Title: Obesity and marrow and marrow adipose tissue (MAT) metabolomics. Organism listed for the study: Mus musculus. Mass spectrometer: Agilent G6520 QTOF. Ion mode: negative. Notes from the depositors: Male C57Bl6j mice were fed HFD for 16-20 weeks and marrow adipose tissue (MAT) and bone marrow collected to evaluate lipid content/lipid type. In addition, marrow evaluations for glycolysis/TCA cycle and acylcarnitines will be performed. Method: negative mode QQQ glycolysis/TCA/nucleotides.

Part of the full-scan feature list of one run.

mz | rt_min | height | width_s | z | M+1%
389.122 | 27.52 | 1.1e3 | 33 | - | -
177.041 | 27.52 | 1.0e3 | 40 | - | -
174.831 | 27.52 | 8.1e2 | 29 | - | -
257.926 | 27.53 | 2.0e3 | 59 | - | -
346.877 | 27.53 | 1.3e3 | 9 | - | -
331.105 | 27.53 | 1.2e3 | 32 | - | -
380.906 | 27.53 | 8.8e2 | 27 | - | -
532.317 | 27.55 | 1.2e3 | 49 | - | -
326.026 | 27.57 | 1.1e3 | 8 | - | -
546.314 | 27.58 | 9.4e2 | 52 | - | -
260.919 | 27.60 | 1.1e3 | 39 | - | -
480.978 | 27.60 | 8.5e2 | 10 | - | -
544.302 | 27.60 | 8.5e2 | 18 | - | -
248.049 | 27.62 | 1.2e3 | 11 | - | -
514.293 | 27.62 | 1.0e3 | 67 | - | -
233.060 | 27.62 | 9.5e2 | 11 | - | -
275.106 | 27.62 | 8.8e2 | 15 | - | -
636.361 | 27.62 | 8.0e2 | 7 | - | -
316.065 | 27.63 | 1.4e3 | 73 | - | -
516.288 | 27.63 | 1.0e3 | 18 | - | -
432.266 | 27.63 | 8.7e2 | 26 | - | -
545.304 | 27.63 | 8.6e2 | 12 | - | -
329.928 | 27.63 | 8.2e2 | 19 | - | -
212.931 | 27.65 | 1.4e3 | 57 | - | -
579.331 | 27.65 | 9.9e2 | 36 | - | -
500.266 | 27.65 | 9.6e2 | 17 | - | -
235.923 | 27.65 | 9.1e2 | 40 | - | -
673.346 | 27.67 | 1.3e3 | 28 | - | -
591.336 | 27.67 | 9.3e2 | 16 | - | -
297.031 | 27.67 | 8.5e2 | 57 | - | -
380.909 | 27.67 | 7.7e2 | 6 | - | -
490.281 | 27.68 | 1.9e3 | 42 | - | -
253.018 | 27.68 | 1.2e3 | 11 | - | -
314.908 | 27.70 | 2.3e3 | 254 | - | -
617.344 | 27.70 | 7.7e2 | 6 | - | -
276.933 | 27.73 | 1.4e3 | 49 | - | -
341.032 | 27.73 | 1.2e3 | 38 | - | -
270.903 | 27.75 | 1.1e3 | 26 | - | -
581.361 | 27.75 | 9.2e2 | 28 | - | -
474.260 | 27.77 | 1.1e3 | 24 | - | -
445.253 | 27.77 | 9.9e2 | 9 | - | -
514.287 | 27.77 | 8.4e2 | 10 | - | -
259.922 | 27.78 | 1.6e3 | 282 | - | -
119.020 | 27.78 | 1.3e3 | 41 | - | -
390.129 | 27.78 | 9.1e2 | 39 | - | -
420.238 | 27.78 | 7.8e2 | 12 | - | -
335.902 | 27.80 | 1.7e3 | 17 | - | -
444.975 | 27.80 | 1.4e3 | 52 | - | -
250.983 | 27.80 | 1.2e3 | 33 | - | -
416.270 | 27.80 | 1.1e3 | 20 | - | -
332.919 | 27.82 | 1.4e3 | 37 | - | -
358.160 | 27.82 | 8.5e2 | 17 | - | -
581.354 | 27.82 | 7.8e2 | 28 | - | -
331.105 | 27.83 | 1.4e3 | 20 | - | -
248.047 | 27.83 | 1.3e3 | 6 | - | -
673.354 | 27.83 | 9.2e2 | 7 | - | -
263.057 | 27.83 | 7.8e2 | 16 | - | -
176.046 | 27.85 | 2.3e3 | 210 | - | -
331.100 | 27.85 | 1.5e3 | 17 | - | -
637.336 | 27.85 | 1.1e3 | 20 | - | -
431.180 | 27.85 | 8.5e2 | 35 | - | -
211.933 | 27.87 | 1.5e3 | 100 | - | -
346.094 | 27.87 | 9.8e2 | 21 | - | -
519.281 | 27.87 | 8.5e2 | 35 | - | -
435.290 | 27.87 | 8.4e2 | 8 | - | -
304.065 | 27.88 | 1.0e3 | 53 | - | -
464.265 | 27.88 | 8.8e2 | 7 | - | -
275.104 | 27.88 | 8.5e2 | 20 | - | -
194.909 | 27.90 | 1.7e3 | 53 | - | -
446.241 | 27.90 | 1.2e3 | 36 | - | -
260.921 | 27.95 | 9.8e2 | 13 | - | -
309.105 | 27.95 | 9.0e2 | 25 | - | -
329.923 | 27.95 | 8.0e2 | 10 | - | -
486.256 | 27.97 | 1.4e3 | 98 | - | -
317.100 | 27.97 | 9.2e2 | 5 | - | -
617.350 | 27.97 | 8.8e2 | 39 | - | -
531.306 | 27.98 | 1.2e3 | 9 | - | -
209.066 | 27.98 | 1.1e3 | 80 | - | -
447.269 | 27.98 | 1.0e3 | 17 | - | -
445.243 | 28.00 | 1.1e3 | 14 | - | -
389.124 | 28.00 | 9.5e2 | 8 | - | -
331.922 | 28.00 | 7.9e2 | 23 | - | -
341.037 | 28.01 | 1.2e3 | 36 | - | -
356.996 | 28.01 | 1.1e3 | 65 | - | -
500.272 | 28.03 | 9.3e2 | 20 | - | -
499.280 | 28.05 | 1.2e3 | 28 | - | -
288.070 | 28.06 | 1.1e3 | 95 | - | -
418.234 | 28.06 | 8.7e2 | 4 | - | -
545.292 | 28.06 | 8.5e2 | 24 | - | -
543.293 | 28.06 | 8.2e2 | 50 | - | -
408.281 | 28.06 | 8.0e2 | 29 | - | -
360.143 | 28.06 | 7.8e2 | 4 | - | -
330.977 | 28.08 | 2.4e3 | 38 | - | -
347.090 | 28.08 | 1.8e3 | 57 | - | -
276.052 | 28.08 | 1.1e3 | 43 | - | -
291.100 | 28.08 | 8.7e2 | 21 | - | -
480.974 | 28.08 | 7.9e2 | 60 | - | -
195.035 | 28.10 | 7.9e2 | 6 | - | -
335.906 | 28.11 | 1.6e3 | 28 | - | -
250.981 | 28.11 | 1.3e3 | 24 | - | -
637.342 | 28.11 | 1.1e3 | 17 | - | -
401.202 | 28.11 | 7.8e2 | 53 | - | -
516.285 | 28.15 | 1.2e3 | 32 | - | -
272.887 | 28.15 | 8.9e2 | 45 | - | -
447.274 | 28.16 | 1.2e3 | 20 | - | -
471.262 | 28.16 | 9.4e2 | 39 | - | -
419.219 | 28.16 | 9.0e2 | 8 | - | -
544.305 | 28.16 | 7.8e2 | 11 | - | -
504.295 | 28.18 | 1.4e3 | 11 | - | -
248.046 | 28.18 | 1.1e3 | 11 | - | -
136.892 | 28.18 | 1.1e3 | 32 | - | -
329.927 | 28.18 | 9.1e2 | 17 | - | -
134.895 | 28.20 | 2.4e3 | 76 | - | -
177.043 | 28.20 | 8.9e2 | 26 | - | -
460.239 | 28.20 | 8.8e2 | 10 | - | -
420.222 | 28.20 | 8.0e2 | 17 | - | -
622.323 | 28.20 | 8.0e2 | 19 | - | -
475.282 | 28.20 | 7.8e2 | 18 | - | -
194.912 | 28.21 | 1.4e3 | 15 | - | -
419.211 | 28.21 | 9.7e2 | 18 | - | -
346.092 | 28.21 | 8.0e2 | 12 | - | -
502.264 | 28.23 | 1.7e3 | 60 | - | -
290.908 | 28.23 | 1.6e3 | 128 | - | -
389.123 | 28.23 | 1.1e3 | 7 | - | -
304.064 | 28.23 | 9.6e2 | 13 | - | -
270.899 | 28.23 | 8.5e2 | 9 | - | -
530.322 | 28.26 | 1.4e3 | 8 | - | -
331.106 | 28.26 | 1.4e3 | 21 | - | -
297.156 | 28.26 | 1.1e3 | 26 | - | -
579.333 | 28.26 | 7.7e2 | 13 | 1 | 50
505.286 | 28.28 | 1.4e3 | 10 | - | -
538.960 | 28.28 | 1.1e3 | 44 | - | -
955.978 | 28.28 | 8.5e2 | 10 | - | -
545.296 | 28.28 | 7.9e2 | 28 | - | -
360.141 | 28.28 | 7.8e2 | 16 | - | -
505.278 | 28.30 | 1.3e3 | 14 | - | -
418.227 | 28.30 | 1.0e3 | 8 | - | -
293.181 | 28.36 | 8.1e2 | 6 | - | -
418.239 | 28.36 | 8.0e2 | 9 | - | -
249.974 | 28.43 | 1.0e3 | 8 | - | -
178.828 | 28.43 | 9.7e2 | 10 | - | -
337.907 | 28.45 | 1.4e3 | 11 | - | -
194.941 | 28.45 | 1.4e3 | 8 | - | -
558.068 | 28.45 | 1.3e3 | 9 | - | -
270.908 | 28.45 | 1.3e3 | 13 | - | -
298.824 | 28.45 | 1.3e3 | 7 | - | -
236.923 | 28.45 | 1.0e3 | 12 | - | -
395.872 | 28.45 | 1.0e3 | 11 | - | -
285.103 | 28.45 | 1.0e3 | 15 | - | -
377.087 | 28.45 | 1.0e3 | 19 | - | -
196.901 | 28.45 | 9.5e2 | 18 | - | -
259.927 | 28.45 | 8.9e2 | 9 | - | -
398.869 | 28.45 | 8.0e2 | 16 | - | -
268.903 | 28.46 | 2.4e3 | 142 | - | -
335.800 | 28.46 | 2.3e3 | 10 | - | -
214.917 | 28.46 | 2.3e3 | 6 | - | -
333.803 | 28.46 | 2.2e3 | 11 | - | -
246.885 | 28.46 | 2.1e3 | 6 | - | -
368.883 | 28.46 | 2.1e3 | 9 | - | -
235.924 | 28.46 | 1.9e3 | 9 | - | -
474.844 | 28.46 | 1.8e3 | 10 | 1 | 46
253.022 | 28.46 | 1.8e3 | 10 | - | -
608.735 | 28.46 | 1.7e3 | 6 | - | -
306.854 | 28.46 | 1.6e3 | 6 | - | -
442.019 | 28.46 | 1.6e3 | 7 | - | -
59.015 | 28.46 | 1.5e3 | 9 | - | -
110.900 | 28.46 | 1.5e3 | 6 | - | -
254.961 | 28.46 | 1.3e3 | 8 | - | -
208.072 | 28.46 | 1.3e3 | 9 | - | -
344.872 | 28.46 | 1.2e3 | 6 | - | -
134.867 | 28.46 | 1.0e3 | 9 | - | -
92.929 | 28.46 | 1.0e3 | 9 | - | -
397.867 | 28.46 | 1.0e3 | 22 | - | -
742.074 | 28.46 | 1.0e3 | 8 | - | -
337.796 | 28.46 | 1.0e3 | 10 | - | -
194.987 | 28.46 | 9.9e2 | 17 | - | -
238.983 | 28.46 | 9.8e2 | 7 | - | -
385.925 | 28.46 | 9.6e2 | 5 | - | -
249.978 | 28.46 | 8.8e2 | 15 | - | -
175.958 | 28.46 | 8.0e2 | 9 | - | -
362.844 | 28.46 | 7.9e2 | 5 | - | -
417.017 | 28.46 | 7.9e2 | 15 | - | -
543.966 | 28.46 | 7.9e2 | 4 | - | -
387.921 | 28.46 | 7.9e2 | 6 | - | -
130.993 | 28.48 | 2.3e3 | 12 | - | -
548.766 | 28.48 | 2.3e3 | 5 | 1 | 36
428.845 | 28.48 | 2.3e3 | 7 | - | -
274.883 | 28.48 | 2.2e3 | 4 | - | -
484.820 | 28.48 | 2.2e3 | 5 | - | -
108.903 | 28.48 | 2.1e3 | 8 | - | -
141.018 | 28.48 | 2.0e3 | 6 | - | -
242.969 | 28.48 | 2.0e3 | 9 | - | -
682.737 | 28.48 | 1.9e3 | 6 | - | -
488.797 | 28.48 | 1.8e3 | 6 | - | -
426.025 | 28.48 | 1.8e3 | 7 | - | -
534.812 | 28.48 | 1.7e3 | 7 | 1 | 40
505.990 | 28.48 | 1.7e3 | 6 | - | -
216.925 | 28.48 | 1.6e3 | 6 | - | -
610.732 | 28.48 | 1.6e3 | 5 | - | -
422.845 | 28.48 | 1.6e3 | 6 | - | -
